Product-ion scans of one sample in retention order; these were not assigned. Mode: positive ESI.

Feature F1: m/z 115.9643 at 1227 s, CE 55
'74.6806' '100'
'107.5288' '97'

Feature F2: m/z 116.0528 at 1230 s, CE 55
'55.0551' '12'
'59.0500' '6'
'75.0267' '6'
'92.9486' '4'
'93.0371' '100'
'97.0080' '39'
'107.0526' '6'
'110.9587' '4'
'111.0473' '5'
'116.0528' '26'

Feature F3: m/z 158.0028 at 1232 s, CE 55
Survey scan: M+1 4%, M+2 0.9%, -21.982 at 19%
'55.9352' '58'
'71.9300' '7'
'72.9378' '26'
'78.9976' '19'
'89.9402' '4'
'90.9481' '13'
'97.0080' '100'
'106.9921' '16'
'107.9506' '6'
'120.0236' '4'
'125.0025' '44'
'125.9611' '7'
'128.9507' '11'
'135.9451' '4'
'146.9611' '9'

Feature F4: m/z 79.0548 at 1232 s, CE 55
'51.0238' '4'
'53.0395' '36'
'61.0115' '1'
'63.9985' '4'
'77.0392' '5'
'79.0548' '100'

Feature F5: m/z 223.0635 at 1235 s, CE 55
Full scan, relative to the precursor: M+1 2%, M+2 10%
'55.9353' '6'
'73.0474' '27'
'91.0579' '100'
'93.0371' '8'
'93.0703' '6'
'114.0736' '6'
'132.9584' '7'
'151.0238' '6'
'155.9742' '4'
'169.0345' '28'
'171.0141' '8'
'178.9712' '5'
'190.9990' '7'
'196.9749' '4'
'207.0318' '8'
'209.0111' '38'
'210.0113' '6'
'214.9855' '18'

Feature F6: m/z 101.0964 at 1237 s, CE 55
'55.6251' '75'
'59.8670' '84'
'97.0764' '88'
'97.2492' '100'

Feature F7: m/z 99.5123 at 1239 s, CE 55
'51.6871' '100'
'86.8390' '95'

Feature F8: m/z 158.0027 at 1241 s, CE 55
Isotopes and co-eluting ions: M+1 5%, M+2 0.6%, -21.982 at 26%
'55.9353' '56'
'71.9300' '5'
'72.9378' '11'
'78.9976' '8'
'90.9481' '19'
'97.0080' '100'
'106.9921' '11'
'107.9507' '4'
'108.9584' '10'
'113.9638' '4'
'120.0237' '14'
'125.0026' '37'
'125.9610' '10'
'128.9507' '7'
'146.9611' '8'
'148.0183' '5'

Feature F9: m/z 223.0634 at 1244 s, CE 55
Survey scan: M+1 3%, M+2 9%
'78.9437' '23'
'91.0579' '100'
'197.9647' '24'
'207.0308' '26'

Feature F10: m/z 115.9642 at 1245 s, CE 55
'55.0551' '11'
'57.9356' '7'
'59.0500' '5'
'73.9304' '6'
'74.9382' '10'
'75.0267' '18'
'75.9257' '5'
'81.0008' '4'
'92.9485' '8'
'93.0370' '100'
'97.0079' '35'

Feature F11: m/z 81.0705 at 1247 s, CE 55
'52.2552' '92'
'57.4081' '87'
'58.2775' '89'
'58.5965' '100'
'66.2531' '96'
'66.8858' '89'
'76.7315' '90'
'79.1965' '86'

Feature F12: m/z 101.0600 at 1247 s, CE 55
'50.6920' '84'
'51.8451' '86'
'52.9754' '71'
'63.2171' '86'
'63.4095' '72'
'79.6803' '100'
'96.8232' '95'

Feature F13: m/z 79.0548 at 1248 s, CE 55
'53.4548' '84'
'54.7891' '76'
'56.8192' '100'
'66.8386' '97'

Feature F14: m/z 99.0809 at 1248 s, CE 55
'51.1224' '92'
'51.4869' '100'
'59.3189' '92'
'59.8832' '100'

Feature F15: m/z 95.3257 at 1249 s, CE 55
'67.3057' '99'
'79.9396' '100'
'90.2987' '100'

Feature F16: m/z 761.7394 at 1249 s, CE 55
'60.8900' '86'
'64.9878' '79'
'275.7917' '79'
'337.2052' '98'
'532.4078' '93'
'636.8228' '100'
'657.3319' '94'

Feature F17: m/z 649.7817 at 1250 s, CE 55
'53.3165' '72'
'61.3248' '80'
'69.0603' '84'
'71.1662' '70'
'72.2721' '84'
'73.5148' '77'
'81.8642' '97'
'82.3522' '83'
'84.8235' '77'
'163.7784' '94'
'202.0571' '100'
'459.6937' '100'

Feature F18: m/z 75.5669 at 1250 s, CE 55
'57.0343' '10'
'57.9356' '12'
'62.9904' '100'
'63.9900' '7'

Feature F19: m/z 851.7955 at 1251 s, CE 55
'102.9584' '99'
'167.1356' '98'
'222.0511' '98'
'230.0232' '100'

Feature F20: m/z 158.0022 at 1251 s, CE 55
'62.8713' '84'
'68.3524' '100'
'68.6111' '98'
'72.9896' '89'
'112.4234' '100'
'125.3824' '96'

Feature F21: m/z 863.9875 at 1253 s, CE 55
'62.2871' '78'
'101.8424' '95'
'134.2125' '82'
'180.8784' '93'
'200.4903' '100'
'356.9292' '98'

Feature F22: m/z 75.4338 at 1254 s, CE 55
'54.2146' '85'
'57.3657' '93'
'67.9061' '100'

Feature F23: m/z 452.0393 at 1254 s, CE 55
'56.9524' '70'
'79.9758' '72'
'93.0619' '91'
'180.9956' '83'
'206.2060' '85'
'281.0121' '88'
'302.1642' '100'
'363.6968' '93'
'374.2766' '81'
'403.8584' '96'

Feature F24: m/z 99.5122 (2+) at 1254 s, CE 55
'50.5989' '81'
'53.6068' '67'
'83.9261' '82'
'104.8187' '77'
'109.9949' '100'

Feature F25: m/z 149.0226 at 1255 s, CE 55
'50.3659' '100'
'74.2545' '86'

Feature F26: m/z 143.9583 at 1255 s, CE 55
'51.8686' '81'
'59.5764' '83'
'61.8522' '80'
'63.8760' '96'
'84.1308' '91'
'96.6194' '100'
'109.1351' '92'
'126.4259' '96'

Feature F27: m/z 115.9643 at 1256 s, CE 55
'50.2868' '86'
'51.1598' '82'
'53.0778' '100'
'70.7619' '83'
'73.9986' '99'

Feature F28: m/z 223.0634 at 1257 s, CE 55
'54.5276' '69'
'66.8870' '72'
'87.4137' '87'
'112.2630' '83'
'120.9982' '68'
'122.2027' '100'
'180.2404' '75'

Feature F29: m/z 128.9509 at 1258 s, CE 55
'54.0998' '80'
'95.0491' '96'
'101.2065' '100'

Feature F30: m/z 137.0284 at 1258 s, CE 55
'66.1065' '98'
'67.3909' '100'
'70.3303' '88'
'88.9920' '97'
'97.3905' '98'

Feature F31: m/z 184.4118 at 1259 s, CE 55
'57.9356' '8'
'75.9459' '7'
'93.9563' '15'
'98.9614' '4'
'102.9565' '8'
'114.9564' '12'
'115.9642' '12'
'116.9720' '100'
'117.9798' '24'
'132.9668' '30'
'133.9591' '4'
'133.9745' '14'
'139.9877' '20'
'140.9957' '4'
'148.9616' '36'
'150.9772' '13'
'155.9828' '7'
'156.9903' '4'

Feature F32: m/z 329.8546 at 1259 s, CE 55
'50.9816' '57'
'54.1499' '73'
'62.8185' '87'
'66.6638' '76'
'75.5748' '70'
'76.6716' '69'
'148.4720' '81'
'168.8333' '100'
'208.9345' '94'
'210.3800' '83'
'238.4588' '93'

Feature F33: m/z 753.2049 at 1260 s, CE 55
'61.5360' '86'
'97.9652' '100'
'110.5006' '82'
'147.6158' '85'
'160.6445' '90'
'295.6481' '93'
'298.4498' '91'
'495.8231' '91'

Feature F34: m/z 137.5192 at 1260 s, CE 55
'52.0305' '69'
'52.3506' '75'
'59.7164' '88'
'60.7482' '83'
'62.5332' '100'
'64.9658' '85'
'66.3468' '79'
'100.5455' '90'

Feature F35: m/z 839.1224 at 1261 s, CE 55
'67.0994' '81'
'86.8706' '93'
'109.8841' '81'
'133.8576' '87'
'273.7397' '89'
'275.1937' '98'
'451.7159' '93'
'704.2331' '100'

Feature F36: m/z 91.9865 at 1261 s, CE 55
'51.8084' '74'
'58.0203' '82'
'59.3275' '82'
'65.2569' '100'
'83.4447' '90'

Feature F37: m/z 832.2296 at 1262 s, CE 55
'59.2152' '79'
'64.6463' '80'
'65.6225' '78'
'75.4758' '77'
'83.7311' '86'
'94.4610' '76'
'118.8129' '88'
'121.2207' '88'
'216.3019' '89'
'404.5179' '100'

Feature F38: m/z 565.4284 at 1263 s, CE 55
'55.4648' '76'
'63.8548' '66'
'64.4356' '79'
'65.4325' '74'
'100.1155' '74'
'104.1601' '74'
'108.3529' '93'
'116.7079' '83'
'129.4135' '80'
'156.5723' '79'
'169.3503' '80'
'358.0229' '100'
'369.4158' '92'

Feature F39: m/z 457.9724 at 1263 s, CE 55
'122.0671' '75'
'192.8599' '98'
'205.7800' '95'
'224.0663' '84'
'276.8912' '92'
'304.7191' '90'
'333.2657' '91'
'374.1485' '97'
'415.0743' '96'
'422.0197' '100'

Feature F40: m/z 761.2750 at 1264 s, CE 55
'108.0969' '80'
'149.7784' '81'
'150.5654' '100'
'195.6863' '83'
'411.5865' '77'
'519.2050' '91'

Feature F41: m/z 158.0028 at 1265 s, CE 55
'57.5217' '84'
'67.2554' '100'
'73.8262' '87'
'81.9597' '92'
'84.4995' '93'
'87.2324' '83'
'99.8668' '93'
'118.2704' '89'
'122.9996' '94'

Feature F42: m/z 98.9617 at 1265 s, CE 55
'50.6788' '69'
'51.4359' '72'
'51.8221' '80'
'51.8467' '66'
'52.4134' '72'
'54.1470' '75'
'70.2129' '92'
'79.5178' '100'

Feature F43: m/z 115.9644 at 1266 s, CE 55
'52.5979' '81'
'54.4220' '78'
'61.2425' '93'
'73.9884' '92'
'80.6157' '98'
'97.3464' '100'

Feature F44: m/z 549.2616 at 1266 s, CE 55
'56.9967' '84'
'217.9418' '91'
'372.6908' '100'
'483.1208' '97'

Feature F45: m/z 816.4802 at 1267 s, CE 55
'241.9544' '84'
'337.1169' '80'
'499.0778' '100'
'771.1730' '92'

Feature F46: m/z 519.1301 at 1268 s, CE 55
'95.8961' '100'
'323.2865' '77'
'358.8473' '87'
'366.6501' '88'
'430.9616' '93'

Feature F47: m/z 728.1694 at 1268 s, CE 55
'52.5513' '67'
'69.8083' '83'
'93.9749' '97'
'154.5376' '86'
'156.6582' '87'
'263.7899' '90'
'353.7663' '100'

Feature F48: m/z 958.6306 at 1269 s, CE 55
'140.1060' '100'
'177.9216' '91'
'239.1928' '88'
'257.8825' '81'
'269.0879' '84'

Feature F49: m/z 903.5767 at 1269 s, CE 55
'77.0615' '87'
'224.8511' '92'
'411.1570' '100'
'573.3684' '98'
'642.6816' '98'

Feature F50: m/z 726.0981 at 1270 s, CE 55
'53.6922' '68'
'53.7123' '78'
'58.5265' '73'
'60.7215' '76'
'61.0986' '76'
'71.7018' '98'
'75.3220' '91'
'111.2135' '77'
'117.0160' '94'
'127.8452' '100'
'143.6380' '95'

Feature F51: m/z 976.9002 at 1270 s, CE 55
'152.1716' '92'
'341.3917' '78'
'415.4715' '86'
'508.8303' '79'
'764.9064' '100'
'766.4287' '89'
'797.1811' '96'
'884.7287' '92'

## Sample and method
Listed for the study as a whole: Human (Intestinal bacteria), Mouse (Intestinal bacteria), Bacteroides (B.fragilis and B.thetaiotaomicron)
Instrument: Thermo Q-Exactive HF
Method: Fmoc-derivatization-LC-HRMS
Time: 24 h
Treatment: 13C-labelled inulin tracer
Material: microbial cells
Sample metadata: sample source: Human feces
Dataset: Investigation of polyamine biosynthesis and metabolism in gut microbiome by stale isotope resolved metabolomics
